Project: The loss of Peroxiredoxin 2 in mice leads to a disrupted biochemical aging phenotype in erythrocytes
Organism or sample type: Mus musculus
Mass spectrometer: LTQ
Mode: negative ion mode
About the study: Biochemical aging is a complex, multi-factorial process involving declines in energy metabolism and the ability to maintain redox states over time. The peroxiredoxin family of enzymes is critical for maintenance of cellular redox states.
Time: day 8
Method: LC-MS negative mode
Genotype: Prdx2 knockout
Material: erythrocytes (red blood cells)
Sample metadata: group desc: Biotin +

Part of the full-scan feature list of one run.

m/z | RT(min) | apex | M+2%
259.2 | 4.00 | 3.5e3 | -
440.7 | 4.00 | 3.3e3 | -
311.3 | 4.00 | 3.0e3 | -
356.1 | 4.00 | 2.1e3 | -
236.2 | 4.00 | 1.5e3 | -
420.7 | 4.00 | 1.5e3 | -
612.7 | 4.00 | 1.4e3 | -
316.5 | 4.01 | 4.7e3 | -
442.9 | 4.01 | 2.2e3 | -
412.6 | 4.01 | 2.1e3 | -
371.9 | 4.01 | 1.7e3 | -
516.4 | 4.01 | 1.4e3 | -
252.1 | 4.02 | 2.9e3 | -
365.4 | 4.02 | 2.4e3 | -
450.6 | 4.02 | 1.8e3 | -
428.0 | 4.02 | 1.5e3 | -
374.8 | 4.02 | 1.4e3 | -
301.8 | 4.02 | 1.3e3 | -
313.2 | 4.02 | 9.6e3 | -
228.4 | 4.02 | 8.7e3 | -
586.3 | 4.02 | 3.5e3 | -
540.1 | 4.02 | 3.0e3 | -
417.3 | 4.02 | 3.0e3 | -
363.3 | 4.02 | 2.6e3 | -
399.3 | 4.02 | 2.4e3 | -
553.8 | 4.02 | 2.1e3 | -
345.5 | 4.02 | 1.9e3 | -
449.8 | 4.02 | 1.8e3 | -
358.0 | 4.02 | 1.7e3 | -
379.8 | 4.02 | 1.5e3 | -
429.3 | 4.02 | 1.4e3 | -
294.3 | 4.02 | 1.3e3 | -
314.3 | 4.03 | 6.8e3 | -
154.2 | 4.03 | 2.8e3 | -
603.5 | 4.03 | 2.6e3 | -
694.2 | 4.03 | 2.4e3 | -
729.8 | 4.03 | 2.4e3 | -
302.7 | 4.03 | 2.3e3 | -
611.3 | 4.03 | 2.2e3 | -
414.3 | 4.03 | 2.2e3 | -
394.2 | 4.03 | 2.0e3 | -
477.0 | 4.03 | 2.0e3 | -
425.3 | 4.03 | 1.9e3 | -
545.7 | 4.03 | 1.9e3 | -
216.1 | 4.03 | 1.8e3 | -
110.3 | 4.03 | 1.8e3 | -
874.4 | 4.03 | 1.7e3 | -
737.6 | 4.03 | 1.6e3 | -
520.1 | 4.03 | 1.4e3 | -
376.9 | 4.03 | 1.4e3 | -
501.3 | 4.03 | 1.4e3 | -
758.4 | 4.03 | 1.3e3 | -
849.9 | 4.03 | 1.3e3 | -
602.1 | 4.03 | 1.3e3 | -
316.1 | 4.04 | 1.1e4 | -
218.1 | 4.04 | 5.0e3 | -
440.1 | 4.04 | 4.8e3 | -
443.9 | 4.04 | 4.5e3 | -
501.8 | 4.04 | 4.2e3 | -
217.1 | 4.04 | 3.3e3 | -
265.3 | 4.04 | 2.9e3 | -
419.1 | 4.04 | 2.9e3 | -
567.7 | 4.04 | 2.5e3 | -
843.1 | 4.04 | 2.5e3 | -
404.8 | 4.04 | 2.4e3 | -
732.0 | 4.04 | 2.3e3 | -
494.2 | 4.04 | 2.2e3 | -
490.7 | 4.04 | 2.1e3 | -
752.0 | 4.04 | 2.0e3 | -
935.3 | 4.04 | 2.0e3 | -
373.6 | 4.04 | 1.9e3 | -
480.6 | 4.04 | 1.8e3 | -
341.8 | 4.04 | 1.7e3 | -
426.9 | 4.04 | 1.6e3 | -
306.2 | 4.04 | 1.6e3 | -
505.7 | 4.04 | 1.6e3 | -
559.8 | 4.04 | 1.5e3 | -
262.9 | 4.04 | 1.5e3 | -
714.6 | 4.04 | 1.5e3 | -
580.4 | 4.04 | 1.3e3 | -
203.2 | 4.04 | 8.9e3 | -
219.1 | 4.04 | 7.8e3 | -
588.7 | 4.04 | 3.8e3 | -
343.1 | 4.04 | 3.4e3 | -
722.3 | 4.04 | 3.3e3 | -
221.1 | 4.04 | 3.2e3 | -
266.4 | 4.04 | 2.9e3 | -
576.4 | 4.04 | 2.8e3 | -
406.2 | 4.04 | 2.7e3 | -
308.6 | 4.04 | 2.3e3 | -
472.6 | 4.04 | 2.1e3 | -
296.5 | 4.04 | 2.1e3 | -
369.1 | 4.04 | 2.0e3 | -
390.7 | 4.04 | 1.9e3 | -
490.0 | 4.04 | 1.8e3 | -
585.5 | 4.04 | 1.8e3 | -
448.0 | 4.04 | 1.7e3 | -
424.6 | 4.04 | 1.7e3 | -
495.8 | 4.04 | 1.7e3 | -
336.6 | 4.04 | 1.6e3 | -
691.8 | 4.04 | 1.4e3 | -
488.5 | 4.04 | 1.4e3 | -
510.4 | 4.04 | 1.3e3 | -
749.3 | 4.04 | 1.3e3 | -
326.7 | 4.05 | 2.5e3 | -
461.9 | 4.05 | 2.4e3 | -
443.5 | 4.05 | 2.4e3 | -
332.5 | 4.05 | 2.3e3 | -
292.1 | 4.05 | 2.3e3 | -
430.1 | 4.05 | 2.1e3 | -
523.9 | 4.05 | 2.1e3 | -
414.0 | 4.05 | 1.9e3 | -
512.1 | 4.05 | 1.8e3 | -
565.3 | 4.05 | 1.7e3 | -
468.7 | 4.05 | 1.6e3 | -
421.8 | 4.05 | 1.5e3 | -
634.5 | 4.05 | 1.5e3 | -
338.3 | 4.05 | 1.4e3 | -
410.8 | 4.05 | 1.4e3 | -
459.5 | 4.06 | 2.6e3 | -
461.0 | 4.06 | 2.6e3 | -
516.9 | 4.06 | 2.6e3 | -
321.5 | 4.06 | 2.2e3 | -
546.5 | 4.06 | 2.1e3 | -
378.6 | 4.06 | 2.1e3 | -
423.4 | 4.06 | 1.6e3 | -
402.0 | 4.06 | 1.6e3 | -
470.7 | 4.06 | 1.5e3 | -
324.2 | 4.06 | 1.4e3 | -
351.3 | 4.06 | 1.9e3 | -
448.6 | 4.06 | 1.9e3 | -
580.0 | 4.06 | 1.7e3 | -
486.7 | 4.06 | 1.5e3 | -
605.2 | 4.06 | 1.5e3 | -
408.2 | 4.06 | 1.4e3 | -
524.6 | 4.07 | 2.2e3 | -
265.2 | 4.07 | 2.2e3 | -
323.4 | 4.07 | 2.1e3 | -
329.7 | 4.07 | 2.0e3 | -
379.1 | 4.07 | 1.4e3 | -
280.5 | 4.08 | 2.7e3 | -
268.3 | 4.08 | 2.6e3 | -
275.0 | 4.08 | 2.4e3 | -
441.6 | 4.08 | 2.1e3 | -
344.2 | 4.08 | 1.9e3 | -
302.5 | 4.08 | 1.8e3 | -
392.5 | 4.08 | 1.6e3 | -
658.5 | 4.08 | 1.4e3 | -
522.9 | 4.08 | 1.4e3 | -
287.3 | 4.08 | 1.4e3 | -
500.7 | 4.08 | 1.3e3 | -
638.2 | 4.08 | 1.3e3 | -
610.0 | 4.08 | 1.3e3 | -
587.8 | 4.08 | 8.7e3 | -
328.7 | 4.08 | 3.6e3 | -
621.5 | 4.08 | 2.1e3 | -
192.1 | 4.08 | 2.0e3 | -
590.3 | 4.08 | 1.6e3 | -
602.4 | 4.08 | 1.4e3 | -
375.0 | 4.08 | 1.4e3 | -
395.3 | 4.08 | 1.3e3 | -
664.3 | 4.09 | 5.9e3 | -
604.2 | 4.09 | 2.3e3 | -
589.6 | 4.09 | 2.0e3 | -
673.5 | 4.09 | 1.7e3 | -
738.0 | 4.09 | 1.3e3 | -
432.5 | 4.10 | 1.7e3 | -
490.5 | 4.10 | 1.6e3 | -
623.6 | 4.10 | 1.3e3 | -
405.4 | 4.10 | 1.3e3 | -
504.1 | 4.10 | 1.3e3 | -
418.4 | 4.11 | 4.2e3 | -
436.7 | 4.11 | 2.0e3 | -
442.9 | 4.11 | 1.8e3 | -
673.1 | 4.11 | 1.6e3 | -
358.9 | 4.11 | 1.4e3 | -
365.3 | 4.11 | 2.4e3 | -
372.0 | 4.11 | 2.0e3 | -
389.0 | 4.11 | 1.7e3 | -
495.5 | 4.11 | 1.5e3 | -
305.0 | 4.11 | 1.5e3 | -
234.1 | 4.11 | 1.5e3 | -
454.5 | 4.11 | 1.4e3 | -
429.5 | 4.12 | 1.8e3 | -
240.2 | 4.12 | 1.6e3 | -
506.4 | 4.12 | 1.5e3 | -
562.2 | 4.12 | 1.4e3 | -
622.6 | 4.12 | 1.3e3 | -
356.0 | 4.13 | 2.1e3 | -
474.4 | 4.13 | 1.7e3 | -
500.1 | 4.13 | 1.6e3 | -
455.6 | 4.13 | 1.6e3 | -
548.0 | 4.13 | 1.5e3 | -
382.7 | 4.13 | 1.4e3 | -
479.5 | 4.13 | 1.4e3 | -
442.5 | 4.13 | 1.3e3 | -
315.2 | 4.14 | 4.1e3 | -
524.2 | 4.14 | 2.0e3 | -
300.8 | 4.14 | 2.0e3 | -
422.7 | 4.14 | 1.5e3 | -
362.2 | 4.14 | 1.5e3 | -
411.2 | 4.14 | 1.3e3 | -
532.1 | 4.14 | 1.3e3 | -
314.6 | 4.14 | 4.3e3 | -
293.9 | 4.14 | 3.0e3 | -
460.5 | 4.14 | 1.6e3 | -
451.9 | 4.14 | 1.4e3 | -
371.2 | 4.14 | 1.3e3 | -
350.6 | 4.15 | 2.8e3 | -
399.3 | 4.15 | 1.7e3 | -
348.9 | 4.15 | 1.6e3 | -
484.8 | 4.15 | 1.6e3 | -
378.7 | 4.15 | 1.3e3 | -
417.3 | 4.16 | 1.8e3 | -
472.1 | 4.16 | 1.7e3 | -
430.8 | 4.16 | 1.6e3 | -
398.4 | 4.16 | 1.5e3 | -
236.2 | 4.16 | 1.4e3 | -
162.1 | 4.17 | 7.9e3 | -
224.2 | 4.17 | 1.8e3 | -
435.8 | 4.17 | 1.6e3 | -
343.7 | 4.17 | 1.5e3 | -
553.4 | 4.17 | 1.5e3 | -
501.1 | 4.17 | 1.4e3 | -
432.0 | 4.17 | 1.4e3 | -
476.0 | 4.17 | 1.3e3 | -
386.8 | 4.17 | 2.4e3 | -
428.9 | 4.17 | 2.3e3 | -
484.3 | 4.17 | 2.0e3 | -
345.2 | 4.17 | 1.9e3 | -
335.7 | 4.17 | 1.8e3 | -
228.3 | 4.18 | 4.1e3 | -
242.2 | 4.18 | 3.1e3 | -
352.7 | 4.18 | 1.5e3 | -
247.1 | 4.19 | 2.1e3 | -
402.0 | 4.19 | 2.0e3 | -
459.5 | 4.19 | 2.0e3 | -
367.5 | 4.19 | 1.9e3 | -
340.9 | 4.19 | 1.4e3 | -
311.3 | 4.20 | 3.4e3 | -
326.4 | 4.20 | 2.8e3 | -
396.5 | 4.20 | 2.7e3 | -
413.5 | 4.20 | 2.2e3 | -
398.8 | 4.20 | 2.2e3 | -
314.4 | 4.20 | 2.1e3 | -
498.5 | 4.20 | 1.6e3 | -
477.3 | 4.20 | 1.6e3 | -
516.6 | 4.20 | 1.5e3 | -
374.3 | 4.20 | 1.4e3 | -
328.4 | 4.20 | 3.5e3 | -
370.7 | 4.20 | 3.2e3 | -
237.1 | 4.20 | 3.2e3 | -
353.4 | 4.20 | 2.5e3 | -
250.2 | 4.20 | 1.9e3 | -
563.0 | 4.20 | 1.8e3 | -
315.8 | 4.20 | 1.6e3 | -
560.7 | 4.20 | 1.5e3 | -
478.3 | 4.20 | 1.4e3 | -
417.9 | 4.21 | 3.0e3 | -
350.4 | 4.21 | 2.2e3 | -
432.9 | 4.21 | 1.7e3 | -
338.6 | 4.21 | 1.5e3 | -
423.8 | 4.21 | 1.5e3 | -
502.3 | 4.22 | 3.8e3 | -
326.9 | 4.22 | 2.4e3 | -
395.8 | 4.22 | 1.7e3 | -
482.6 | 4.22 | 1.7e3 | -
431.1 | 4.22 | 1.6e3 | -
515.1 | 4.22 | 1.4e3 | -
368.4 | 4.22 | 1.4e3 | -
518.8 | 4.22 | 1.4e3 | -
483.0 | 4.23 | 2.1e3 | -
451.0 | 4.23 | 1.9e3 | -
655.1 | 4.23 | 1.9e3 | -
585.9 | 4.23 | 1.8e3 | -
348.2 | 4.23 | 1.8e3 | -
523.6 | 4.23 | 1.8e3 | -
458.0 | 4.23 | 1.7e3 | -
457.3 | 4.23 | 1.6e3 | -
539.5 | 4.23 | 1.4e3 | -
410.2 | 4.23 | 1.4e3 | -
343.4 | 4.23 | 2.3e3 | -
384.9 | 4.23 | 2.1e3 | -
484.8 | 4.23 | 2.0e3 | -
524.2 | 4.23 | 1.7e3 | -
447.5 | 4.23 | 1.5e3 | -
524.5 | 4.24 | 2.4e3 | -
612.8 | 4.24 | 2.4e3 | -
324.7 | 4.24 | 1.9e3 | -
216.1 | 4.24 | 1.9e3 | -
302.2 | 4.24 | 1.7e3 | -
397.3 | 4.24 | 1.7e3 | -
514.0 | 4.24 | 1.6e3 | -
374.7 | 4.24 | 1.6e3 | -
405.7 | 4.24 | 1.5e3 | -
437.7 | 4.24 | 1.5e3 | -
520.7 | 4.24 | 1.3e3 | -
456.4 | 4.25 | 2.4e3 | -
662.7 | 4.25 | 2.2e3 | -
474.2 | 4.25 | 1.7e3 | -
636.6 | 4.25 | 1.5e3 | -
402.5 | 4.25 | 1.5e3 | -
686.9 | 4.25 | 1.4e3 | -
122.4 | 4.26 | 1.4e4 | -
259.0 | 4.26 | 3.2e3 | -
327.3 | 4.26 | 2.0e3 | -
405.2 | 4.26 | 1.9e3 | -
216.2 | 4.26 | 1.8e3 | -
426.7 | 4.26 | 1.8e3 | -
463.6 | 4.26 | 1.7e3 | -
340.5 | 4.26 | 1.7e3 | -
504.5 | 4.26 | 1.7e3 | -
362.5 | 4.26 | 1.7e3 | -
395.0 | 4.26 | 1.5e3 | -
357.6 | 4.26 | 1.5e3 | -
466.8 | 4.26 | 1.5e3 | -
329.4 | 4.26 | 3.0e3 | -
363.1 | 4.26 | 2.5e3 | -
392.4 | 4.26 | 1.8e3 | -
414.5 | 4.26 | 1.6e3 | -
594.8 | 4.26 | 1.5e3 | -
500.6 | 4.26 | 1.4e3 | -
499.2 | 4.27 | 2.0e3 | -
348.6 | 4.27 | 1.8e3 | -
412.7 | 4.27 | 1.8e3 | -
358.5 | 4.27 | 1.5e3 | -
503.3 | 4.27 | 1.4e3 | -
403.2 | 4.27 | 1.3e3 | -
273.0 | 4.28 | 2.7e3 | -
400.2 | 4.28 | 2.5e3 | -
476.4 | 4.28 | 2.2e3 | -
345.6 | 4.28 | 2.0e3 | -
415.1 | 4.28 | 1.9e3 | -
479.2 | 4.28 | 1.5e3 | -
394.5 | 4.28 | 1.3e3 | -
372.1 | 4.29 | 4.1e3 | -
245.2 | 4.29 | 2.5e3 | -
485.6 | 4.29 | 1.9e3 | -
413.7 | 4.29 | 1.9e3 | -
312.0 | 4.29 | 1.8e3 | -
555.0 | 4.29 | 1.7e3 | -
529.5 | 4.29 | 1.7e3 | -
432.9 | 4.29 | 1.5e3 | -
558.6 | 4.29 | 1.5e3 | -
386.9 | 4.29 | 1.5e3 | -
506.6 | 4.29 | 1.4e3 | -
462.9 | 4.29 | 1.3e3 | -
328.7 | 4.29 | 3.5e3 | -
461.9 | 4.29 | 1.9e3 | -
308.6 | 4.29 | 1.8e3 | -
378.3 | 4.29 | 1.8e3 | -
428.5 | 4.29 | 1.7e3 | -
441.5 | 4.29 | 1.4e3 | -
451.6 | 4.29 | 1.4e3 | -
242.5 | 4.30 | 5.8e3 | -
367.6 | 4.30 | 2.1e3 | -
327.0 | 4.30 | 2.0e3 | -
439.9 | 4.30 | 2.0e3 | -
406.8 | 4.30 | 1.6e3 | -
480.5 | 4.30 | 1.4e3 | -
452.5 | 4.30 | 1.4e3 | -
479.9 | 4.30 | 1.3e3 | -
127.2 | 4.31 | 6.0e3 | -
237.1 | 4.31 | 2.8e3 | -
417.2 | 4.31 | 2.7e3 | -
195.1 | 4.32 | 5.3e3 | -
416.2 | 4.32 | 4.5e3 | -
388.5 | 4.32 | 2.2e3 | -
315.3 | 4.32 | 1.8e3 | -
472.8 | 4.32 | 1.7e3 | -
424.5 | 4.32 | 1.6e3 | -
374.4 | 4.32 | 1.4e3 | -
461.0 | 4.32 | 1.4e3 | -
345.0 | 4.32 | 2.9e3 | -
417.5 | 4.32 | 2.6e3 | -
194.2 | 4.32 | 2.3e3 | -
571.0 | 4.32 | 1.9e3 | -
355.1 | 4.32 | 1.6e3 | -
310.2 | 4.32 | 1.5e3 | -
446.5 | 4.32 | 1.4e3 | -
437.6 | 4.32 | 1.4e3 | -
520.9 | 4.32 | 1.3e3 | -
373.5 | 4.33 | 2.3e3 | -
476.8 | 4.33 | 2.2e3 | -
444.0 | 4.33 | 2.1e3 | -
478.8 | 4.33 | 1.9e3 | -
477.8 | 4.33 | 1.5e3 | -
454.2 | 4.34 | 2.0e3 | -
238.1 | 4.34 | 1.8e3 | -
288.5 | 4.34 | 1.8e3 | -
494.2 | 4.34 | 1.6e3 | -
571.8 | 4.34 | 1.4e3 | -
435.9 | 4.34 | 1.3e3 | -
250.3 | 4.35 | 4.6e3 | -
442.4 | 4.35 | 2.6e3 | -
266.5 | 4.35 | 2.4e3 | -
413.2 | 4.35 | 2.4e3 | -
332.6 | 4.35 | 2.3e3 | -
944.2 | 4.35 | 2.3e3 | -
366.4 | 4.35 | 1.9e3 | -
